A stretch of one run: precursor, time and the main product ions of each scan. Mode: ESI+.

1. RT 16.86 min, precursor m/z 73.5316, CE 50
<pre>
    (41.611) 103
    (43.430) 93
    (56.049) 999
    (56.058) 426
    (57.033) 420
</pre>

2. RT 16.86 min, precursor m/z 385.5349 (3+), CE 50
<pre>
    (129.103) 191
    (143.102) 175
    (228.418) 999
    (1114.693) 175
</pre>

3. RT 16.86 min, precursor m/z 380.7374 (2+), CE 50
<pre>
    (84.081) 335
    (100.395) 120
    (136.460) 115
    (180.954) 134
    (228.418) 999
    (230.896) 120
</pre>

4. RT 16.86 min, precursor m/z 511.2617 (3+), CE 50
<pre>
    (228.400) 926
    (228.433) 999
    (305.984) 203
    (404.214) 193
    (419.849) 214
</pre>

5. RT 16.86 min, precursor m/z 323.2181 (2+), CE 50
<pre>
    (77.039) 172
    (84.081) 999
    (201.282) 169
    (228.413) 578
    (390.268) 166
    (646.233) 176
</pre>

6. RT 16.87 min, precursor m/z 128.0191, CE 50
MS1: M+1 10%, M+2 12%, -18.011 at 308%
<pre>
    (55.054) 322
    (70.065) 129
    (82.065) 999
    (100.076) 200
</pre>

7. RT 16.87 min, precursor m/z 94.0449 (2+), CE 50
<pre>
    (43.051) 118
    (49.826) 116
    (50.516) 137
    (62.024) 959
    (71.029) 999
    (71.530) 180
    (71.879) 121
    (73.532) 160
    (82.537) 368
    (82.723) 136
    (135.259) 113
    (138.648) 128
    (161.026) 111
</pre>

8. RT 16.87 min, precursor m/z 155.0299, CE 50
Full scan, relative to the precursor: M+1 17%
<pre>
    (84.081) 444
    (86.009) 466
    (86.096) 999
    (151.875) 335
</pre>

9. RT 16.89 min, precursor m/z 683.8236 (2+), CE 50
<pre>
    (143.080) 545
    (143.118) 550
    (171.076) 600
    (228.421) 999
    (244.439) 404
    (356.444) 475
    (373.121) 439
    (428.330) 439
    (485.748) 574
    (517.743) 831
    (951.463) 463
</pre>

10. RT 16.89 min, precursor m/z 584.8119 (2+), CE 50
<pre>
    (129.102) 139
    (226.123) 156
    (228.411) 999
    (253.681) 147
    (430.292) 163
    (584.814) 335
    (828.440) 165
</pre>

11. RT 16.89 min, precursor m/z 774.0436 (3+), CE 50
<pre>
    (172.862) 288
    (227.815) 254
    (228.402) 999
    (228.434) 795
    (243.327) 287
    (292.697) 271
    (428.445) 306
    (608.168) 289
    (731.610) 279
</pre>

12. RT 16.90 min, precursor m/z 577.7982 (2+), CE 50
<pre>
    (126.640) 366
    (127.087) 325
    (149.539) 364
    (228.400) 404
    (228.426) 999
    (1030.447) 410
</pre>

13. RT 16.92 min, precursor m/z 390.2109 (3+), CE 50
<pre>
    (205.695) 346
    (209.319) 290
    (228.403) 972
    (228.434) 999
    (491.762) 416
    (1007.680) 391
    (1131.515) 391
</pre>

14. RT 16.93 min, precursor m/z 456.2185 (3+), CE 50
<pre>
    (143.117) 305
    (204.122) 287
    (228.402) 999
    (228.434) 875
    (680.538) 363
    (1208.389) 305
</pre>

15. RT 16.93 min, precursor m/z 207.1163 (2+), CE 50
<pre>
    (70.065) 329
    (74.060) 255
    (84.528) 193
    (88.429) 190
    (110.071) 892
    (122.916) 180
    (152.840) 217
    (156.077) 247
    (228.418) 999
</pre>

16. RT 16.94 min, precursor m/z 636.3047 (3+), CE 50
<pre>
    (201.884) 423
    (226.541) 427
    (228.403) 999
    (228.432) 883
    (233.091) 445
    (237.129) 492
    (263.736) 527
    (279.951) 487
</pre>

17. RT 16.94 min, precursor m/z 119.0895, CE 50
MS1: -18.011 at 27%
<pre>
    (73.084) 999
    (82.955) 583
    (91.054) 875
    (93.070) 716
    (103.054) 852
</pre>

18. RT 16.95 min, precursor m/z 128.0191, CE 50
<pre>
    (55.054) 287
    (82.065) 999
    (96.045) 77
    (100.076) 148
</pre>

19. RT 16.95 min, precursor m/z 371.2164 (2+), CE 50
<pre>
    (82.962) 141
    (84.081) 473
    (105.418) 134
    (110.072) 372
    (113.590) 121
    (129.103) 219
    (153.356) 144
    (159.264) 124
    (228.348) 122
    (228.418) 999
    (279.809) 124
    (374.024) 149
    (600.237) 133
    (677.646) 130
</pre>

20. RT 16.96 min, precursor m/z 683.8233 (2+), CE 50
<pre>
    (228.411) 895
    (386.791) 499
    (485.747) 999
    (500.735) 482
    (517.746) 561
    (573.291) 696
    (717.378) 701
</pre>

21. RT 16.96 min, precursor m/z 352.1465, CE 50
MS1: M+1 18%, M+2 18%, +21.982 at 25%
<pre>
    (57.376) 214
    (61.371) 219
    (84.081) 226
    (85.717) 216
    (87.523) 215
    (223.400) 302
    (228.399) 515
    (228.429) 999
    (280.164) 356
</pre>

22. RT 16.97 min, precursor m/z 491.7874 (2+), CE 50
<pre>
    (105.892) 194
    (146.515) 181
    (208.485) 209
    (228.418) 999
    (265.201) 202
</pre>

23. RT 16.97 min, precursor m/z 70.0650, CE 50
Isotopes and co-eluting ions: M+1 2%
<pre>
    (68.049) 9
    (70.065) 999
</pre>

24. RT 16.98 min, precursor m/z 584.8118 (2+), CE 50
<pre>
    (129.102) 587
    (187.108) 622
    (228.400) 703
    (228.430) 999
    (584.811) 968
    (778.346) 355
    (942.694) 417
</pre>

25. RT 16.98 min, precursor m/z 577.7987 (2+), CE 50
<pre>
    (207.997) 145
    (228.409) 999
    (228.439) 177
    (305.472) 107
</pre>

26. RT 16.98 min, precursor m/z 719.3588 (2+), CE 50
<pre>
    (211.165) 251
    (228.401) 842
    (228.433) 999
    (241.982) 252
</pre>

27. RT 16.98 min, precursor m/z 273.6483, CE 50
<pre>
    (70.065) 999
    (110.072) 798
    (115.995) 497
    (216.995) 440
</pre>

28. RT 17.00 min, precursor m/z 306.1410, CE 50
<pre>
    (84.080) 77
    (123.040) 122
    (133.037) 85
    (141.051) 79
    (151.086) 99
    (152.067) 380
    (152.861) 68
    (158.164) 75
    (169.095) 154
    (178.059) 999
    (180.062) 201
    (245.124) 93
    (262.152) 201
    (280.161) 375
</pre>

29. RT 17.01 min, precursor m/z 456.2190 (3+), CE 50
<pre>
    (228.420) 999
    (250.595) 580
    (538.908) 508
    (568.336) 551
    (1174.087) 491
</pre>

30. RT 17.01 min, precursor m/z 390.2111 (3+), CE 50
<pre>
    (228.431) 999
    (514.251) 353
    (523.420) 325
    (676.005) 401
</pre>

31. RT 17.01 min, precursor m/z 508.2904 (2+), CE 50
<pre>
    (113.915) 151
    (154.603) 156
    (158.882) 153
    (168.069) 373
    (212.868) 168
    (225.126) 840
    (228.417) 999
    (964.216) 160
</pre>

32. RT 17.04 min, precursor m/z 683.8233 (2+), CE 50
<pre>
    (148.447) 98
    (170.192) 93
    (214.227) 115
    (228.417) 999
    (233.166) 102
    (251.195) 114
    (403.752) 114
    (485.745) 144
    (486.250) 132
    (1104.042) 108
</pre>

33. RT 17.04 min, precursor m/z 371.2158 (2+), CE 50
<pre>
    (84.081) 124
    (93.626) 55
    (110.072) 58
    (117.240) 50
    (136.334) 57
    (186.804) 49
    (228.412) 999
    (295.877) 65
    (524.864) 76
</pre>

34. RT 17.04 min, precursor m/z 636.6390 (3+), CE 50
<pre>
    (228.402) 999
    (228.435) 560
    (589.783) 252
    (668.572) 269
</pre>

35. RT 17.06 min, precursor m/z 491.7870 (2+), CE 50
<pre>
    (110.071) 601
    (144.862) 206
    (176.119) 279
    (228.400) 679
    (228.432) 999
    (231.453) 251
    (263.681) 215
    (369.220) 403
</pre>

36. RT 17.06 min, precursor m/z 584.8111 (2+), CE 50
<pre>
    (146.075) 260
    (228.399) 284
    (228.424) 999
    (247.016) 291
    (584.813) 332
    (1119.893) 306
</pre>

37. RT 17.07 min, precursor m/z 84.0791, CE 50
<pre>
    (55.054) 20
    (56.049) 262
    (75.888) 18
    (84.081) 999
</pre>

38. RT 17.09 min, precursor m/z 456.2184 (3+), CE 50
<pre>
    (144.639) 470
    (228.428) 999
    (281.717) 439
    (293.356) 516
    (343.245) 535
</pre>

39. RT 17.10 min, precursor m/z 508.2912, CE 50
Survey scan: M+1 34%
<pre>
    (58.065) 746
    (70.065) 949
    (79.948) 519
    (84.081) 596
    (113.955) 559
    (124.841) 533
    (144.004) 523
    (177.843) 579
    (225.127) 999
</pre>

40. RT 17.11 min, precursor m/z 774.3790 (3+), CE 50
<pre>
    (190.280) 515
    (208.364) 424
    (228.414) 999
    (339.655) 500
    (530.419) 443
    (561.450) 503
    (629.380) 456
    (1593.662) 534
</pre>

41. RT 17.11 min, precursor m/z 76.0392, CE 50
<pre>
    (53.103) 999
</pre>

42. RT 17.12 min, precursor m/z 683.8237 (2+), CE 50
<pre>
    (181.303) 190
    (195.653) 254
    (228.410) 999
    (485.744) 272
    (947.046) 197
    (1130.714) 232
</pre>

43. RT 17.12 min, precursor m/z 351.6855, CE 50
<pre>
    (51.009) 547
    (70.065) 999
    (76.948) 554
    (86.060) 685
    (338.767) 607
</pre>

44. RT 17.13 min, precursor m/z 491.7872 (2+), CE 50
<pre>
    (104.146) 291
    (110.071) 999
    (120.832) 272
    (176.119) 370
    (197.129) 421
    (225.100) 324
    (228.398) 256
    (228.426) 752
    (319.688) 258
    (324.807) 285
    (355.222) 309
    (369.217) 301
    (411.761) 437
</pre>

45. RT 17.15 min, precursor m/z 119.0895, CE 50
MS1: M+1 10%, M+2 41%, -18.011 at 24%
<pre>
    (41.570) 374
    (50.167) 390
    (51.559) 317
    (64.505) 325
    (73.084) 999
    (73.593) 377
    (79.133) 362
</pre>

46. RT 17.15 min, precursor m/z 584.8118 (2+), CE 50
<pre>
    (187.619) 258
    (228.422) 999
</pre>

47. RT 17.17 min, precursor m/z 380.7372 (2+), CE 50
<pre>
    (84.081) 536
    (114.137) 171
    (131.364) 168
    (181.954) 158
    (228.417) 999
    (263.163) 145
    (355.773) 146
</pre>

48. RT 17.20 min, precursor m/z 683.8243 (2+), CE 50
<pre>
    (158.294) 370
    (163.349) 384
    (174.511) 346
    (181.375) 314
    (194.696) 366
    (228.403) 744
    (228.433) 999
    (329.955) 307
</pre>

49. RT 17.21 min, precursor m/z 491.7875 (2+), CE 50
<pre>
    (110.071) 740
    (155.000) 217
    (176.118) 416
    (197.128) 528
    (228.419) 999
    (411.764) 365
    (460.468) 236
    (652.992) 243
    (737.452) 269
</pre>

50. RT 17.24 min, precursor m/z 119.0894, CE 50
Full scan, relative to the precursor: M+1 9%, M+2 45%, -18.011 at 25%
<pre>
    (42.760) 555
    (73.084) 999
    (103.055) 700
</pre>

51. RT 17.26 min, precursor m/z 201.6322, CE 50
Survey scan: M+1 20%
<pre>
    (60.056) 209
    (60.365) 155
    (70.065) 999
    (97.916) 151
    (124.374) 156
    (144.673) 146
    (175.768) 131
</pre>

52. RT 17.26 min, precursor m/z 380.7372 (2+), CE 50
<pre>
    (84.081) 999
    (110.071) 209
    (129.102) 318
    (131.228) 234
    (191.341) 205
    (228.404) 532
    (228.434) 380
    (255.381) 205
    (277.690) 216
    (332.652) 201
    (498.153) 211
</pre>

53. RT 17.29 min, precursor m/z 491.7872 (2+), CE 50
<pre>
    (110.072) 509
    (188.992) 382
    (228.403) 999
    (228.433) 652
    (355.223) 349
    (393.751) 408
</pre>

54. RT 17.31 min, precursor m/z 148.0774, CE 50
<pre>
    (41.256) 227
    (56.049) 348
    (84.044) 968
    (85.084) 999
    (90.374) 244
    (110.693) 270
</pre>

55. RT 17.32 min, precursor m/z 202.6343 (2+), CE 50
<pre>
    (55.412) 155
    (59.723) 158
    (60.056) 136
    (68.809) 150
    (70.065) 237
    (84.081) 999
    (86.097) 231
    (105.739) 186
    (127.923) 160
    (132.363) 146
    (228.426) 257
</pre>

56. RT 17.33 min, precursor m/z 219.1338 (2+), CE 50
<pre>
    (55.233) 216
    (56.049) 286
    (60.044) 752
    (72.081) 567
    (74.060) 999
    (81.852) 230
    (84.080) 303
    (86.097) 889
    (92.794) 213
    (98.397) 203
    (100.209) 210
    (228.402) 446
    (228.430) 515
</pre>

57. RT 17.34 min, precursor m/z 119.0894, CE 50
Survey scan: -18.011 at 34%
<pre>
    (53.710) 463
    (73.084) 999
    (91.054) 528
    (103.054) 461
</pre>

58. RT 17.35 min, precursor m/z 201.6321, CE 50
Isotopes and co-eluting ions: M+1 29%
<pre>
    (56.480) 214
    (63.748) 194
    (67.830) 206
    (68.038) 213
    (70.065) 999
    (111.443) 225
</pre>

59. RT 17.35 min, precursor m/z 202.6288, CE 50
<pre>
    (70.065) 364
    (84.081) 999
    (86.097) 175
    (129.103) 170
</pre>

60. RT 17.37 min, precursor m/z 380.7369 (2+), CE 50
<pre>
    (84.081) 265
    (94.456) 108
    (196.859) 91
    (228.409) 999
    (228.440) 151
    (410.978) 85
    (440.680) 87
</pre>

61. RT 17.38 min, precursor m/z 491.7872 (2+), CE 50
<pre>
    (112.541) 139
    (228.417) 999
    (571.356) 158
    (727.974) 151
    (796.242) 149
</pre>

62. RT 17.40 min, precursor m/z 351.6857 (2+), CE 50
<pre>
    (78.394) 244
    (85.046) 229
    (85.289) 251
    (86.060) 420
    (96.671) 233
    (184.109) 211
    (228.402) 999
    (228.434) 698
    (414.094) 281
    (555.369) 241
</pre>

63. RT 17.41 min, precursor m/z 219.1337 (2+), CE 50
<pre>
    (54.273) 143
    (55.126) 157
    (58.806) 120
    (60.044) 588
    (61.683) 154
    (72.081) 297
    (74.060) 899
    (84.081) 999
    (86.096) 342
    (132.102) 177
    (173.128) 201
    (228.427) 647
    (233.846) 130
    (248.228) 146
    (301.889) 127
</pre>

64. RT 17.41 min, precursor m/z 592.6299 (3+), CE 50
<pre>
    (228.402) 999
    (228.433) 966
    (243.381) 290
    (427.259) 253
    (623.347) 334
</pre>

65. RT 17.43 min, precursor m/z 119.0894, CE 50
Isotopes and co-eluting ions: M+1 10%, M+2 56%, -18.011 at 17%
<pre>
    (67.510) 361
    (73.084) 999
    (90.702) 384
    (94.288) 400
    (103.131) 390
</pre>

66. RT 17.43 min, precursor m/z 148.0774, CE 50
<pre>
    (56.050) 321
    (84.044) 885
    (84.080) 338
    (85.084) 999
</pre>

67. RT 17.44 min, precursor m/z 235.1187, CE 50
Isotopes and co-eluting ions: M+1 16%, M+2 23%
<pre>
    (70.065) 243
    (110.071) 960
    (179.819) 163
    (235.121) 999
</pre>

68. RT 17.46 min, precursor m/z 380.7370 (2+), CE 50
<pre>
    (84.081) 999
    (110.275) 218
    (164.362) 238
    (193.827) 321
    (228.410) 866
    (234.453) 232
    (304.787) 220
    (619.224) 267
</pre>

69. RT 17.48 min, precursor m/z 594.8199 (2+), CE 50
<pre>
    (175.542) 252
    (228.427) 999
    (272.365) 272
    (291.218) 324
    (441.818) 293
    (502.554) 331
</pre>

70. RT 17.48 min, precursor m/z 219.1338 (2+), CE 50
<pre>
    (56.049) 65
    (60.044) 83
    (72.081) 58
    (74.060) 117
    (84.081) 999
    (85.084) 49
    (86.097) 91
    (129.102) 49
    (136.076) 132
    (228.408) 339
    (228.439) 74
</pre>

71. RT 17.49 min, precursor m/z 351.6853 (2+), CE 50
<pre>
    (86.060) 313
    (117.405) 158
    (148.317) 151
    (228.418) 999
    (378.075) 163
</pre>

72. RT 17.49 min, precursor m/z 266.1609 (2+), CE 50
<pre>
    (56.551) 164
    (73.084) 199
    (73.321) 173
    (84.081) 286
    (95.088) 180
    (110.071) 999
    (129.102) 258
    (176.497) 167
    (228.425) 267
    (249.134) 193
    (416.957) 183
    (454.035) 151
</pre>

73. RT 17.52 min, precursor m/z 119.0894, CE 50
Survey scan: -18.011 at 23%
<pre>
    (41.028) 433
    (41.679) 433
    (73.084) 999
    (95.546) 519
    (96.360) 429
    (99.699) 507
    (100.914) 483
</pre>

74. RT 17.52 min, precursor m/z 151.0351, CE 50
<pre>
    (41.651) 836
    (43.228) 838
    (53.755) 937
    (60.259) 876
    (89.425) 922
    (110.008) 999
    (110.475) 920
</pre>

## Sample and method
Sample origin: Escherichia coli
Acquired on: Thermo Orbitrap Exploris 240
Sample: dose: 4x MIC; strain: clinical isolate; time: 2 h; material: culture supernatant
Project: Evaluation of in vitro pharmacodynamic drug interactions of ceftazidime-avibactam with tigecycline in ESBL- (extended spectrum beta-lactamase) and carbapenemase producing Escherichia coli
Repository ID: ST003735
